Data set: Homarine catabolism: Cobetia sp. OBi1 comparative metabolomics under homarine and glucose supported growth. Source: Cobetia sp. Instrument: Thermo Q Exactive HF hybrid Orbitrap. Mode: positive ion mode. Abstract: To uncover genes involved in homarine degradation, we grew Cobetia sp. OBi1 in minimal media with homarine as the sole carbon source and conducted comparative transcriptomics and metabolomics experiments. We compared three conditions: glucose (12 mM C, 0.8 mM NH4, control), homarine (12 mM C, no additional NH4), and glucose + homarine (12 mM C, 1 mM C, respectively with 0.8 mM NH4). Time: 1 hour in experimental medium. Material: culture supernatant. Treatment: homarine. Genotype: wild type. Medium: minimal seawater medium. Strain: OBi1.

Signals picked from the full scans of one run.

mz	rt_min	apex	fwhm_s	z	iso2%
96.045	18.71	1.3e5	9	-	-
95.050	18.71	1.0e5	9	-	-
352.260	18.71	2.0e4	35	-	-
139.087	18.71	1.9e4	19	-	-
139.076	18.74	1.9e4	20	-	-
316.045	18.76	2.0e4	36	-	-
141.001	18.77	2.0e5	115	-	-
166.966	18.77	2.8e4	34	-	-
346.950	18.77	2.0e4	60	-	-
98.985	18.77	1.9e4	17	-	-
214.984	18.79	3.5e4	15	-	-
348.966	18.80	2.0e4	46	-	-
131.163	18.83	2.0e4	26	-	-
328.979	18.91	2.7e4	232	-	-
64.017	18.93	2.2e5	28	-	-
341.104	18.93	1.9e4	31	-	-
294.124	18.94	2.0e4	32	-	-
156.983	18.94	1.9e4	16	-	-
94.546	18.97	4.5e4	55	-	-
221.987	19.01	3.0e4	130	-	-
143.049	19.04	1.4e5	42	-	-
95.050	19.04	1.1e5	14	-	-
122.060	19.05	2.1e4	65	-	-
492.324	19.05	2.0e4	29	-	-
171.092	19.05	1.9e4	25	-	-
134.072	19.08	2.0e4	25	-	-
128.954	19.11	1.6e5	144	-	-
255.963	19.13	2.0e4	33	-	-
227.019	19.16	2.7e4	53	-	-
86.097	19.16	2.1e4	11	-	-
352.260	19.16	2.0e4	52	-	-
95.050	19.18	1.2e5	11	-	-
283.070	19.18	2.1e4	20	-	-
178.123	19.18	1.9e4	80	-	-
284.164	19.18	1.9e4	47	-	-
98.995	19.19	2.0e4	17	-	-
199.006	19.21	4.4e4	90	-	-
78.956	19.21	2.0e4	43	-	-
151.087	19.21	1.9e4	45	-	-
73.533	19.24	1.9e4	48	-	-
137.981	19.25	2.2e4	184	-	-
123.081	19.25	2.0e4	69	-	-
128.107	19.25	1.9e4	54	-	-
122.060	19.27	2.2e4	26	-	-
135.102	19.27	1.9e4	19	-	-
95.050	19.28	1.1e5	5	-	-
143.011	19.28	3.9e4	189	-	-
181.048	19.28	3.0e4	84	-	-
138.028	19.30	1.9e4	53	-	-
143.049	19.32	1.4e5	28	-	-
94.547	19.33	4.2e4	14	-	-
297.961	19.36	3.0e4	70	-	-
64.017	19.39	1.9e5	10	-	-
267.977	19.39	3.4e4	109	-	-
187.945	19.41	2.1e4	111	-	-
218.956	19.42	2.6e4	148	-	-
95.050	19.44	1.1e5	8	-	-
125.045	19.44	4.3e4	221	-	-
165.064	19.44	3.1e4	137	-	-
155.067	19.44	2.2e4	22	-	-
492.325	19.44	2.0e4	37	-	-
247.961	19.46	2.4e4	77	-	-
125.108	19.50	1.9e4	28	-	-
67.042	19.50	1.9e4	35	-	-
100.088	19.55	1.5e5	131	-	-
171.960	19.55	3.3e4	193	-	-
157.134	19.55	1.9e4	8	-	-
144.043	19.60	2.0e4	77	-	-
84.058	19.61	3.0e4	35	-	-
203.956	19.63	3.8e4	102	-	-
175.119	19.63	2.3e4	33	-	-
84.045	19.63	2.2e4	13	-	-
97.065	19.63	2.0e4	43	-	-
165.071	19.66	1.4e5	296	-	-
60.067	19.66	4.3e4	12	-	-
283.070	19.67	2.1e4	20	-	-
95.050	19.69	1.2e5	5	-	-
188.128	19.69	2.1e4	54	-	-
195.123	19.72	2.4e4	20	-	-
362.928	19.72	1.9e4	30	-	-
168.044	19.74	1.9e4	77	-	-
403.938	19.77	2.3e4	126	-	-
171.092	19.77	1.9e4	10	-	-
62.983	19.78	7.1e4	347	-	-
122.548	19.78	4.1e4	32	-	-
245.020	19.78	3.4e4	10	-	-
184.075	19.78	2.8e4	53	-	-
167.107	19.78	2.1e4	66	-	-
64.017	19.80	2.1e5	16	-	-
289.959	19.80	2.6e4	147	-	-
202.918	19.80	2.1e4	77	-	-
392.288	19.83	1.3e5	4	-	-
140.021	19.83	7.1e4	323	-	-
135.077	19.83	2.2e4	19	-	-
120.973	19.87	1.5e5	137	-	-
94.546	19.87	4.4e4	15	-	-
237.001	19.87	4.0e4	150	-	-
257.987	19.87	2.1e4	76	-	-
313.001	19.89	9.1e4	316	-	-
161.999	19.89	3.4e4	89	-	-
222.025	19.89	2.6e4	58	-	-
214.984	19.89	2.2e4	32	-	-
222.058	19.89	2.0e4	46	-	-
119.069	19.91	1.7e5	249	-	-
95.050	19.91	1.6e5	19	-	-
130.159	19.91	1.4e5	154	-	-
85.052	19.91	4.5e4	14	-	-
107.061	19.91	4.0e4	4	-	-
126.078	19.91	2.4e4	51	-	-
134.097	19.91	1.9e4	15	-	-
96.045	19.92	1.7e5	66	-	-
95.061	19.92	1.5e5	20	-	-
318.113	19.92	9.4e4	362	-	-
221.024	19.92	9.3e4	273	-	-
96.056	19.92	7.4e4	18	-	-
97.040	19.92	7.1e4	33	-	-
120.056	19.92	5.6e4	15	-	-
86.097	19.92	3.1e4	12	-	-
97.052	19.92	3.1e4	14	-	-
200.043	19.92	3.0e4	60	-	-
230.065	19.92	2.2e4	51	-	-
113.046	19.92	2.1e4	14	-	-
180.109	19.92	1.9e4	16	-	-
334.090	19.94	3.2e4	24	-	-
183.078	19.94	2.8e4	103	-	-
84.045	19.94	2.5e4	24	-	-
84.081	19.94	2.2e4	36	-	-
85.040	19.94	2.2e4	35	-	-
139.076	19.94	2.1e4	50	-	-
175.054	19.97	2.8e4	74	-	-
325.961	19.97	2.1e4	124	-	-
100.113	19.98	1.3e5	113	-	-
219.990	19.98	9.9e4	279	-	-
196.108	19.98	6.4e4	12	-	-
269.011	19.98	5.7e4	151	1	-
138.028	19.98	2.1e4	46	-	-
108.045	19.98	1.9e4	13	-	-
336.123	19.98	1.9e4	13	-	-
128.954	20.00	1.6e5	29	-	-
199.042	20.00	1.2e5	267	-	-
230.085	20.00	3.3e4	54	-	-
346.951	20.00	2.0e4	49	-	-
137.984	20.01	9.8e4	297	-	-
182.032	20.01	9.3e4	311	-	-
225.021	20.01	8.8e4	329	-	-
226.054	20.01	6.2e4	286	-	-
124.076	20.01	2.4e4	53	-	-
151.087	20.01	2.0e4	62	-	-
120.973	20.03	1.5e5	16	-	-
317.079	20.03	3.1e4	32	-	-
96.045	20.05	1.5e5	58	-	-
197.017	20.05	4.7e4	262	-	-
136.076	20.05	2.1e4	21	-	-
182.078	20.06	1.5e5	290	-	-
163.033	20.06	9.6e4	214	-	-
359.139	20.06	2.9e4	53	-	-
320.110	20.06	2.5e4	25	-	-
100.040	20.06	2.4e4	20	-	-
156.102	20.06	1.9e4	14	-	-
102.092	20.08	1.6e5	98	-	-
223.987	20.08	5.2e4	207	-	-
198.009	20.08	4.3e4	174	-	-
201.039	20.08	3.7e4	182	-	-
114.067	20.08	2.0e4	72	-	-
254.966	20.08	2.0e4	18	-	-
142.004	20.08	1.9e4	14	-	-
164.137	20.09	2.1e4	56	-	-
84.064	20.11	1.0e5	22	-	-
261.947	20.11	5.9e4	226	-	-
375.117	20.11	2.0e4	42	-	-
240.987	20.11	1.9e4	8	-	-
128.954	20.12	1.5e5	44	-	-
157.029	20.12	7.5e4	314	-	-
60.067	20.12	3.9e4	11	-	-
336.327	20.14	1.2e5	5	-	-
274.275	20.14	1.1e5	4	-	-
290.269	20.14	7.6e4	5	-	-
195.123	20.14	5.8e4	5	-	-
121.029	20.14	5.3e4	4	-	-
256.264	20.14	4.8e4	5	-	-
420.333	20.14	4.6e4	6	-	-
151.097	20.14	4.5e4	8	-	-
343.296	20.14	4.2e4	7	-	-
220.991	20.14	3.5e4	21	-	-
140.082	20.14	3.3e4	85	-	-
432.239	20.14	3.0e4	13	-	-
415.212	20.14	3.0e4	19	-	-
227.212	20.14	2.2e4	10	-	-
100.051	20.14	2.0e4	13	-	-
492.325	20.15	3.0e4	8	-	-
212.986	20.15	2.9e4	41	-	-
219.984	20.15	2.4e4	273	-	-
271.227	20.15	2.1e4	5	-	-
212.213	20.15	2.1e4	37	-	-
196.975	20.15	2.1e4	21	-	-
157.134	20.15	2.0e4	45	-	-
337.941	20.15	2.0e4	30	-	-
131.118	20.19	1.0e5	268	-	-
324.077	20.19	2.0e4	20	-	-
60.058	20.20	2.1e5	56	-	-
